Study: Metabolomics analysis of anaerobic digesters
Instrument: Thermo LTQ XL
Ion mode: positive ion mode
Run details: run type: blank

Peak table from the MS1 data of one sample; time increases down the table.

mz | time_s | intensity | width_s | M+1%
310.092 | 546 | 1.6e4 | 12 | -
193.145 | 546 | 1.0e4 | 10 | -
197.955 | 546 | 9.7e3 | 13 | -
199.001 | 546 | 1.7e5 | 85 | 7
237.944 | 546 | 8.8e4 | 126 | -
178.125 | 546 | 5.4e4 | 73 | -
158.983 | 546 | 1.8e4 | 12 | -
142.034 | 546 | 1.3e4 | 33 | -
346.051 | 546 | 8.2e3 | 24 | -
164.107 | 547 | 4.1e4 | 5 | -
286.125 | 547 | 2.9e4 | 32 | -
268.094 | 547 | 2.1e4 | 12 | -
406.203 | 547 | 8.3e3 | 8 | -
242.527 | 548 | 1.0e4 | 6 | -
202.994 | 548 | 9.8e3 | 12 | -
98.965 | 548 | 9.1e3 | 12 | -
316.960 | 548 | 8.7e3 | 5 | -
88.075 | 550 | 2.4e5 | 82 | -
98.975 | 550 | 4.0e4 | 14 | -
294.895 | 550 | 2.7e4 | 53 | -
200.005 | 550 | 1.4e4 | 15 | -
200.031 | 550 | 1.4e4 | 8 | -
324.052 | 550 | 8.8e3 | 6 | -
326.067 | 551 | 9.3e4 | 21 | -
196.004 | 551 | 2.2e4 | 31 | -
159.970 | 551 | 2.2e4 | 28 | -
256.947 | 551 | 1.5e4 | 12 | -
139.991 | 551 | 1.2e4 | 12 | -
150.094 | 551 | 1.1e4 | 18 | -
192.141 | 552 | 1.4e5 | 59 | -
138.938 | 552 | 1.8e4 | 40 | -
291.964 | 552 | 1.1e4 | 20 | -
98.975 | 553 | 3.2e4 | 4 | -
235.944 | 553 | 9.0e3 | 42 | -
196.906 | 554 | 1.0e4 | 10 | -
317.989 | 554 | 8.8e3 | 23 | -
222.152 | 554 | 2.1e4 | 29 | -
193.142 | 554 | 1.1e4 | 44 | -
202.994 | 554 | 1.0e4 | 10 | -
262.041 | 555 | 1.4e4 | 12 | -
